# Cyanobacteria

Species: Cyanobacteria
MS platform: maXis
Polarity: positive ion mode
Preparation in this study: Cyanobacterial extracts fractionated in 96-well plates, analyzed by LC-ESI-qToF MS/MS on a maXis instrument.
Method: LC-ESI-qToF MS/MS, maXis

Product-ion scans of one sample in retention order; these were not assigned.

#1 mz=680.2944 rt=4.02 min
<pre>
680.292[999]
677.331[42]
664.313[48]
664.265[50]
644.316[93]
625.271[43]
601.047[47]
599.579[40]
581.741[42]
553.216[41]
552.198[42]
537.002[40]
536.269[43]
524.219[73]
471.923[45]
439.127[41]
434.182[71]
390.167[45]
377.233[48]
342.160[42]
340.160[54]
339.155[115]
335.149[42]
321.146[40]
304.129[40]
295.165[45]
277.110[60]
265.072[41]
256.986[48]
249.084[43]
242.094[72]
240.133[45]
227.106[49]
205.078[43]
133.988[54]
118.086[41]
</pre>

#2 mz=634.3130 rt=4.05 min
<pre>
634.305[272]
632.313[73]
632.268[64]
631.274[54]
624.306[53]
619.297[56]
618.293[399]
617.305[399]
616.300[999]
615.286[61]
585.283[56]
584.255[120]
583.259[77]
582.268[69]
573.276[51]
559.117[67]
548.291[88]
521.281[57]
421.162[57]
411.106[51]
357.197[49]
338.250[54]
333.225[59]
280.102[51]
264.159[100]
247.892[59]
244.132[117]
226.048[107]
224.047[95]
199.108[86]
192.147[58]
192.128[62]
184.095[151]
158.824[48]
104.071[56]
62.963[59]
</pre>

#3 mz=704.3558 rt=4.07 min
<pre>
704.351[823]
702.318[130]
690.338[131]
689.346[238]
688.341[672]
687.462[90]
687.344[646]
686.342[999]
670.313[105]
657.318[98]
656.312[127]
654.316[175]
560.308[87]
543.240[112]
511.222[122]
483.222[118]
455.309[89]
440.239[93]
430.913[99]
429.236[101]
397.191[96]
352.126[86]
342.142[119]
328.127[105]
314.199[89]
313.114[118]
312.122[178]
311.128[101]
310.120[310]
284.137[118]
268.106[139]
259.132[92]
243.177[86]
208.055[101]
196.104[89]
144.101[491]
</pre>

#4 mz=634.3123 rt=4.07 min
<pre>
634.315[141]
632.286[109]
620.298[71]
618.300[295]
617.298[439]
616.300[999]
615.288[99]
614.279[149]
602.271[98]
600.661[71]
584.262[140]
582.253[265]
548.301[104]
383.193[79]
354.123[79]
345.180[98]
338.052[79]
332.161[102]
314.206[118]
293.168[80]
280.110[114]
270.154[79]
264.162[121]
263.080[74]
258.951[73]
244.137[120]
226.181[90]
225.049[136]
224.046[216]
216.138[111]
185.098[77]
184.097[174]
181.104[76]
174.111[104]
122.112[70]
100.994[79]
</pre>

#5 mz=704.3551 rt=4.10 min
<pre>
704.349[786]
702.324[126]
701.334[159]
701.300[104]
700.307[154]
689.345[363]
688.339[407]
687.343[289]
686.342[999]
671.303[124]
670.305[120]
637.136[98]
633.664[96]
515.124[94]
476.307[92]
453.176[104]
443.203[96]
440.239[92]
352.167[92]
341.192[94]
310.120[301]
274.154[122]
268.110[135]
256.064[100]
227.111[102]
224.128[96]
220.937[111]
185.098[94]
182.035[98]
173.054[96]
172.128[94]
171.117[104]
158.085[96]
144.104[233]
141.068[105]
130.073[96]
</pre>

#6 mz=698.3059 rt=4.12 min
<pre>
698.301[999]
695.332[67]
694.337[57]
678.343[65]
677.339[57]
676.347[83]
655.283[57]
615.254[194]
614.245[151]
613.252[230]
596.693[73]
596.234[66]
595.235[161]
569.223[87]
554.267[61]
514.182[60]
512.192[85]
457.180[126]
440.109[62]
400.136[65]
393.074[59]
377.144[66]
370.250[65]
367.185[59]
362.240[77]
359.194[59]
336.120[57]
311.219[60]
287.168[64]
269.141[57]
261.160[59]
260.931[57]
247.131[60]
214.923[72]
210.047[62]
147.040[56]
</pre>

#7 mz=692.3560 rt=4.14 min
<pre>
692.353[645]
689.379[34]
677.339[248]
676.340[395]
675.345[214]
674.342[999]
662.363[51]
644.321[40]
642.314[104]
543.251[68]
428.241[42]
417.246[57]
416.233[56]
410.165[35]
401.206[38]
315.194[38]
312.120[71]
310.118[149]
306.165[103]
292.115[72]
286.120[43]
285.148[55]
284.110[51]
274.144[43]
266.090[35]
259.130[34]
246.159[33]
236.085[40]
225.053[33]
184.096[100]
171.114[81]
158.100[38]
156.103[40]
145.101[53]
132.100[172]
100.044[34]
</pre>

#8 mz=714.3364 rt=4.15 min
<pre>
714.336[999]
710.301[83]
703.634[72]
694.258[69]
679.356[104]
678.465[65]
678.356[189]
670.307[196]
634.315[100]
628.760[76]
617.320[69]
615.432[72]
540.255[81]
526.228[73]
504.136[69]
438.215[78]
421.289[69]
409.163[69]
391.158[70]
376.900[73]
355.176[67]
354.172[67]
347.247[81]
343.250[95]
337.167[114]
323.145[64]
314.205[137]
309.105[70]
296.141[80]
269.174[64]
265.120[142]
251.133[95]
226.944[78]
221.088[83]
154.082[67]
138.052[75]
</pre>

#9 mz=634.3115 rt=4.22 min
<pre>
634.310[156]
632.293[128]
631.324[50]
619.298[171]
618.300[408]
617.296[357]
616.299[999]
615.284[119]
614.285[264]
586.272[65]
585.262[78]
584.261[201]
583.267[160]
582.260[514]
549.301[51]
548.291[88]
445.231[59]
347.196[58]
346.243[65]
343.220[89]
342.160[77]
333.223[50]
292.112[103]
280.108[150]
264.160[66]
244.131[84]
242.058[62]
230.154[65]
228.138[87]
226.042[90]
224.047[81]
184.094[70]
166.088[49]
140.120[59]
105.076[52]
99.065[50]
</pre>

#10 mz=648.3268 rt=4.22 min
<pre>
648.320[235]
646.310[132]
633.303[149]
632.311[212]
631.318[433]
630.318[999]
629.302[191]
628.297[291]
596.266[139]
563.311[100]
532.322[83]
522.177[91]
412.851[90]
384.320[86]
357.206[119]
353.199[88]
286.973[85]
282.169[102]
267.098[85]
264.155[163]
263.138[83]
245.134[107]
244.132[291]
224.046[190]
218.150[85]
216.132[137]
212.039[90]
211.098[97]
198.115[154]
168.023[81]
160.081[88]
156.102[85]
155.059[83]
140.070[132]
116.070[142]
105.074[81]
</pre>

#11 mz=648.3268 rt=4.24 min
<pre>
648.322[313]
646.464[63]
646.303[79]
638.363[63]
633.314[158]
632.313[402]
631.319[238]
630.723[66]
630.316[999]
628.301[446]
600.287[96]
599.299[71]
598.274[105]
596.282[83]
586.778[63]
571.191[79]
562.316[74]
474.950[66]
465.168[76]
404.199[67]
332.173[78]
327.193[67]
280.111[85]
276.166[109]
244.135[123]
234.148[69]
227.130[70]
225.056[65]
224.046[212]
216.138[132]
198.115[111]
197.072[87]
170.173[67]
170.121[63]
124.043[71]
98.059[63]
</pre>

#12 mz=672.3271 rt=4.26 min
<pre>
672.327[614]
670.310[264]
658.395[76]
657.323[110]
656.313[241]
655.316[514]
654.317[999]
652.267[67]
642.318[93]
641.290[76]
640.293[85]
639.290[93]
638.284[158]
625.281[96]
624.288[159]
623.290[239]
622.289[711]
586.313[66]
441.182[64]
361.176[66]
345.214[135]
339.151[133]
324.133[75]
292.111[102]
280.108[67]
274.146[105]
268.136[98]
256.130[91]
236.082[82]
231.155[103]
230.151[216]
224.050[88]
199.106[70]
188.124[61]
174.092[79]
116.076[94]
</pre>

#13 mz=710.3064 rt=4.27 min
<pre>
710.302[999]
706.282[80]
694.295[78]
692.292[110]
690.682[83]
689.333[78]
671.326[73]
666.274[103]
660.459[92]
626.240[82]
613.248[131]
610.260[167]
602.331[78]
595.420[75]
590.269[92]
578.382[103]
571.199[82]
565.219[75]
555.256[85]
554.225[114]
551.203[92]
526.233[80]
515.211[75]
471.201[90]
465.258[83]
465.190[87]
420.215[71]
375.195[82]
370.150[75]
344.871[71]
343.225[73]
295.111[92]
265.153[73]
249.083[112]
238.099[71]
183.041[71]
</pre>

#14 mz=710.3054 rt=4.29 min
<pre>
710.300[999]
694.297[73]
693.286[81]
692.287[133]
683.317[57]
682.290[78]
672.983[58]
667.279[84]
655.294[60]
627.262[120]
613.247[55]
599.945[55]
559.254[65]
554.237[68]
551.240[60]
526.238[89]
514.687[81]
472.200[73]
471.192[63]
424.198[59]
411.163[55]
398.132[73]
353.173[63]
344.136[70]
335.154[58]
329.137[62]
325.235[57]
317.149[64]
249.085[112]
238.108[55]
220.931[57]
220.009[60]
209.168[57]
183.097[54]
138.050[106]
128.072[70]
</pre>

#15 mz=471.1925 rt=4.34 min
<pre>
471.187[120]
469.200[57]
455.081[25]
454.304[34]
437.249[27]
427.903[40]
424.850[25]
422.118[28]
405.231[25]
396.212[25]
391.276[63]
390.269[336]
389.267[999]
388.260[40]
387.246[156]
379.117[35]
379.091[30]
373.662[30]
373.143[33]
371.260[36]
362.179[25]
361.173[26]
359.228[26]
359.156[31]
349.863[26]
262.061[26]
250.021[25]
197.131[32]
196.132[26]
186.104[24]
183.113[26]
173.091[28]
165.102[30]
142.902[23]
133.098[26]
91.049[28]
</pre>

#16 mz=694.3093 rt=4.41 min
<pre>
694.306[999]
691.242[91]
676.348[115]
675.345[131]
674.344[143]
674.257[79]
659.341[81]
627.777[67]
614.317[71]
602.267[64]
599.252[76]
597.266[71]
592.349[65]
580.192[69]
556.494[64]
547.275[68]
533.259[63]
513.369[71]
465.271[61]
465.155[69]
448.212[85]
441.185[61]
419.676[76]
389.154[67]
353.169[235]
335.159[63]
323.120[61]
306.124[81]
301.179[64]
283.088[61]
280.106[71]
270.180[71]
261.047[64]
238.101[69]
218.109[71]
181.126[61]
</pre>

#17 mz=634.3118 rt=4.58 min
<pre>
634.304[160]
632.288[62]
619.295[92]
618.297[341]
617.300[201]
616.303[999]
594.299[66]
587.043[62]
584.299[69]
397.188[70]
364.129[64]
362.900[69]
359.216[72]
299.124[62]
287.160[62]
282.110[65]
281.120[72]
280.109[193]
269.154[66]
268.143[82]
264.159[135]
257.145[64]
254.135[65]
245.058[74]
244.134[208]
237.169[66]
224.045[289]
218.145[68]
202.122[64]
189.080[164]
188.072[64]
184.094[105]
167.088[72]
134.089[70]
124.036[119]
104.077[61]
</pre>

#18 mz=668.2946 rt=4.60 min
<pre>
668.292[999]
654.311[118]
652.256[74]
651.275[45]
632.311[76]
623.276[60]
622.288[151]
616.220[49]
585.235[252]
584.247[173]
583.237[464]
565.223[67]
553.220[51]
547.261[107]
529.251[44]
529.171[54]
527.172[83]
521.246[67]
485.263[51]
482.193[84]
464.184[45]
427.170[87]
425.189[45]
371.186[54]
345.217[57]
341.166[41]
339.154[50]
325.148[41]
320.136[56]
310.119[49]
292.109[105]
276.163[50]
265.114[41]
256.123[53]
242.102[45]
236.098[45]
</pre>

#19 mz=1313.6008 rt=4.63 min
<pre>
672.291[21]
671.292[96]
670.292[385]
669.294[397]
668.293[999]
</pre>

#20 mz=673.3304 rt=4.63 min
<pre>
673.326[65]
671.290[422]
670.289[999]
669.298[99]
657.312[104]
656.316[128]
655.316[113]
654.316[499]
642.305[107]
626.298[65]
624.289[113]
622.289[235]
586.241[211]
585.240[283]
567.219[107]
566.230[64]
558.317[75]
549.278[67]
547.261[119]
529.247[83]
523.223[98]
484.188[75]
466.183[88]
444.254[79]
371.198[90]
339.144[81]
310.115[83]
294.106[95]
292.107[360]
274.142[95]
264.111[153]
259.137[72]
256.133[96]
228.134[65]
224.091[72]
174.087[90]
</pre>

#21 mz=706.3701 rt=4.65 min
<pre>
706.370[453]
697.223[84]
691.354[114]
690.343[145]
689.369[271]
688.358[999]
678.350[86]
656.333[188]
616.839[116]
558.251[149]
525.241[88]
505.105[102]
497.232[102]
406.165[104]
328.144[84]
312.117[143]
310.122[285]
292.153[147]
281.083[88]
274.137[98]
269.085[133]
265.146[96]
264.116[141]
246.153[102]
244.133[84]
240.145[100]
236.094[100]
210.111[86]
199.108[118]
198.115[118]
190.133[84]
179.069[88]
179.024[90]
153.075[90]
145.096[82]
132.102[151]
</pre>

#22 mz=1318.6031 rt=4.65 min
<pre>
1315.606[30]
673.292[29]
672.289[64]
671.294[265]
670.290[768]
669.294[730]
668.292[999]
</pre>

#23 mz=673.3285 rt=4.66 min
<pre>
673.327[94]
671.292[403]
670.287[999]
669.295[171]
656.313[121]
655.315[124]
654.315[213]
652.255[61]
642.311[85]
633.315[52]
624.293[95]
623.295[56]
622.289[218]
587.243[71]
586.237[185]
585.234[348]
568.233[70]
567.220[116]
547.261[49]
541.216[108]
485.261[66]
447.268[64]
443.245[63]
439.192[56]
427.173[92]
402.214[53]
371.197[53]
305.108[51]
292.115[53]
288.153[51]
283.090[77]
256.133[85]
230.155[93]
200.103[88]
174.091[52]
133.102[51]
</pre>

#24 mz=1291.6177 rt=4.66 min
<pre>
1251.120[61]
978.304[66]
799.944[82]
717.265[67]
669.296[86]
668.290[95]
659.348[78]
649.312[133]
648.307[170]
647.313[410]
646.392[61]
646.308[999]
631.303[86]
630.296[130]
629.293[97]
628.295[228]
624.047[72]
599.275[143]
598.270[320]
597.269[237]
596.267[717]
583.244[63]
569.289[78]
561.283[89]
560.294[149]
532.293[95]
516.266[60]
484.210[70]
477.241[64]
371.188[66]
369.181[60]
333.214[112]
315.120[58]
294.107[63]
230.148[107]
226.946[75]
</pre>

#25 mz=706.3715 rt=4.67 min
<pre>
706.367[410]
703.833[62]
703.251[49]
691.354[91]
690.353[413]
689.362[280]
688.357[999]
658.335[105]
657.330[52]
656.371[75]
656.326[61]
583.037[64]
558.258[55]
497.229[56]
482.442[50]
442.251[106]
430.254[59]
314.132[52]
312.120[116]
311.124[65]
310.120[246]
282.110[62]
256.138[72]
254.070[56]
248.130[47]
228.141[83]
216.123[47]
203.100[51]
199.115[67]
173.098[81]
151.107[55]
147.083[53]
145.063[57]
133.104[49]
132.104[49]
109.942[55]
</pre>

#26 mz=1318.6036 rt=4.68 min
<pre>
672.295[39]
671.291[254]
670.289[684]
669.293[749]
668.291[999]
</pre>

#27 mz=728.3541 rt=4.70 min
<pre>
728.348[999]
714.357[75]
694.379[98]
693.376[81]
692.368[185]
686.241[109]
684.319[146]
674.411[80]
668.290[78]
648.339[94]
640.329[75]
632.802[75]
596.540[75]
593.220[76]
566.150[67]
554.253[88]
553.258[76]
547.264[67]
421.136[76]
404.138[70]
402.144[73]
400.130[91]
382.199[85]
376.138[94]
355.086[72]
351.181[73]
340.133[75]
329.107[75]
326.171[68]
325.169[101]
324.222[83]
322.129[80]
317.832[86]
287.095[70]
279.164[68]
265.112[80]
</pre>

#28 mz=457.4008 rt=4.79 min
<pre>
457.399[999]
455.382[61]
455.254[58]
454.278[73]
442.316[68]
439.245[55]
428.240[77]
416.259[60]
413.271[71]
381.901[64]
379.204[90]
379.016[61]
378.257[58]
373.238[60]
371.065[65]
363.889[68]
359.888[83]
353.318[62]
346.402[61]
344.227[66]
343.226[280]
339.202[55]
321.077[57]
307.159[58]
303.085[57]
283.105[62]
274.997[62]
271.064[60]
260.080[69]
228.857[62]
213.019[61]
189.127[61]
158.082[71]
153.026[69]
142.056[79]
119.087[64]
</pre>

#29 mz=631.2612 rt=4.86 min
<pre>
631.260[999]
628.333[83]
627.957[83]
627.398[86]
617.300[196]
616.296[282]
594.289[81]
590.153[81]
585.256[106]
570.164[100]
566.554[100]
558.224[79]
555.256[83]
545.614[100]
538.245[106]
537.257[97]
510.252[162]
509.253[225]
508.244[111]
500.412[86]
494.477[79]
470.203[83]
417.925[79]
409.236[90]
375.133[88]
372.220[79]
358.187[85]
341.218[77]
325.162[97]
291.060[81]
288.925[132]
281.113[79]
262.112[95]
260.145[77]
219.054[100]
140.075[77]
</pre>

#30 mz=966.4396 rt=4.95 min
<pre>
966.440[999]
951.418[80]
948.548[80]
948.412[109]
934.440[76]
931.190[90]
930.425[80]
903.452[88]
873.925[92]
855.450[80]
825.896[78]
792.911[82]
784.271[72]
749.268[72]
742.480[92]
691.019[88]
668.290[88]
662.038[72]
598.252[107]
598.111[80]
589.286[78]
588.252[96]
556.108[80]
539.253[78]
530.270[78]
520.658[90]
495.126[107]
457.226[96]
440.066[117]
432.188[105]
413.125[113]
367.043[92]
305.139[82]
253.190[72]
214.162[105]
206.093[115]
</pre>

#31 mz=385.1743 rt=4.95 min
<pre>
383.211[59]
383.157[66]
344.689[70]
344.360[61]
343.173[89]
339.198[66]
331.142[54]
326.169[70]
325.168[66]
313.201[61]
310.203[141]
309.205[999]
308.185[57]
291.192[54]
280.129[84]
267.162[75]
257.179[59]
247.080[56]
235.134[56]
235.104[67]
229.134[68]
229.072[67]
211.068[63]
210.083[59]
207.097[208]
193.121[59]
193.019[63]
185.046[61]
179.074[61]
173.135[64]
166.098[54]
165.066[54]
159.102[77]
149.091[66]
91.051[64]
69.948[63]
</pre>

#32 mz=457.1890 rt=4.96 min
<pre>
457.186[999]
455.378[45]
455.281[24]
441.213[22]
441.077[19]
419.374[19]
375.185[23]
371.859[28]
361.244[19]
361.165[18]
360.138[23]
344.202[21]
341.215[19]
338.913[18]
329.656[28]
329.151[22]
323.965[19]
313.178[18]
311.162[19]
310.166[22]
306.232[20]
301.048[24]
290.045[26]
259.012[18]
258.154[25]
230.087[22]
211.065[22]
204.033[18]
192.081[19]
180.989[19]
173.127[25]
167.072[17]
157.083[17]
151.007[22]
124.123[23]
111.042[26]
</pre>

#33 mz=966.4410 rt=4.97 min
<pre>
966.437[999]
964.380[102]
950.426[52]
948.427[93]
946.505[52]
935.405[54]
934.442[54]
922.443[70]
866.356[73]
865.388[49]
862.281[54]
859.712[58]
849.322[52]
783.804[66]
747.283[52]
619.199[60]
575.207[58]
571.281[76]
564.324[85]
545.832[55]
530.255[66]
512.238[60]
492.116[63]
475.109[78]
474.190[57]
426.307[70]
411.134[75]
383.224[60]
374.169[54]
367.169[72]
323.123[69]
315.188[57]
313.174[52]
301.179[70]
298.745[73]
133.105[64]
</pre>

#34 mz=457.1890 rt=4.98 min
<pre>
457.187[999]
455.368[39]
455.338[24]
454.366[29]
435.092[24]
434.105[30]
428.875[23]
428.315[23]
426.053[23]
421.199[23]
415.261[24]
410.263[24]
400.287[24]
381.667[25]
373.208[28]
361.180[29]
361.139[22]
360.118[24]
339.921[24]
325.166[59]
317.060[31]
299.894[25]
257.113[33]
253.206[24]
236.039[23]
234.072[26]
230.094[24]
229.071[24]
227.094[24]
217.082[23]
211.147[22]
171.130[26]
140.049[25]
133.050[26]
110.065[26]
102.065[24]
</pre>

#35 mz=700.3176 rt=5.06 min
<pre>
700.315[999]
688.418[100]
683.357[66]
658.920[76]
658.241[78]
652.318[65]
639.067[70]
629.229[66]
628.845[71]
611.326[107]
509.274[74]
503.301[65]
488.516[76]
484.202[78]
473.026[76]
464.546[83]
457.201[81]
446.099[74]
425.227[65]
403.915[71]
403.087[68]
391.682[97]
382.206[66]
360.096[65]
325.177[66]
307.156[83]
286.265[78]
266.116[66]
217.085[66]
211.066[79]
173.031[78]
170.077[74]
159.128[89]
134.999[73]
123.068[100]
99.043[68]
</pre>

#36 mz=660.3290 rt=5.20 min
<pre>
660.324[327]
645.312[148]
644.312[381]
643.318[274]
642.314[844]
632.324[81]
630.310[51]
623.291[46]
613.289[124]
612.289[197]
612.228[47]
611.289[431]
610.288[999]
606.325[60]
575.310[127]
574.301[80]
445.249[46]
415.182[55]
413.186[86]
395.175[60]
359.193[124]
333.219[75]
312.122[48]
292.107[123]
266.129[58]
256.131[74]
230.153[182]
229.140[75]
228.137[111]
205.040[44]
199.113[59]
198.109[44]
197.055[61]
150.086[63]
136.076[51]
103.987[46]
</pre>

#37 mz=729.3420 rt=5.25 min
<pre>
729.339[999]
712.329[44]
711.337[54]
694.342[40]
693.322[104]
668.847[42]
661.284[88]
631.297[41]
619.759[41]
616.323[44]
615.294[44]
613.215[40]
595.239[44]
593.231[40]
576.236[38]
540.215[38]
525.128[55]
448.212[43]
401.319[40]
395.180[38]
383.119[39]
379.187[38]
364.157[58]
363.157[127]
345.143[93]
309.077[40]
299.143[55]
277.084[81]
253.158[44]
199.166[41]
198.006[46]
172.134[37]
172.026[59]
149.123[40]
137.137[41]
122.076[38]
</pre>

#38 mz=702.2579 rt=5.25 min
<pre>
702.257[999]
700.294[116]
698.282[102]
690.487[141]
684.310[149]
670.293[111]
668.262[97]
667.280[105]
666.275[274]
630.297[152]
618.194[96]
617.190[107]
590.698[77]
583.223[127]
582.222[152]
581.225[140]
579.746[72]
548.197[82]
547.302[72]
545.245[89]
534.132[72]
532.739[83]
525.159[86]
501.239[72]
499.268[71]
439.182[72]
438.215[74]
425.170[99]
422.134[89]
410.255[89]
341.162[82]
339.991[82]
256.099[74]
240.077[83]
141.078[80]
116.072[88]
</pre>

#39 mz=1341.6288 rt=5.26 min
<pre>
686.306[35]
685.309[116]
684.305[430]
683.311[387]
682.307[999]
661.335[25]
</pre>

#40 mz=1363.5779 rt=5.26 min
<pre>
1363.581[86]
1245.482[48]
707.283[67]
705.257[55]
704.254[433]
703.261[191]
702.253[684]
701.365[61]
701.283[50]
700.281[140]
699.279[62]
698.285[48]
686.293[44]
685.306[382]
684.306[322]
684.150[46]
683.313[519]
682.309[999]
682.156[63]
681.340[44]
671.820[57]
670.325[54]
667.282[45]
666.296[52]
660.816[75]
648.342[67]
633.198[48]
632.218[51]
618.303[46]
606.185[58]
594.254[48]
581.227[55]
573.214[46]
422.122[49]
357.825[55]
303.172[49]
</pre>
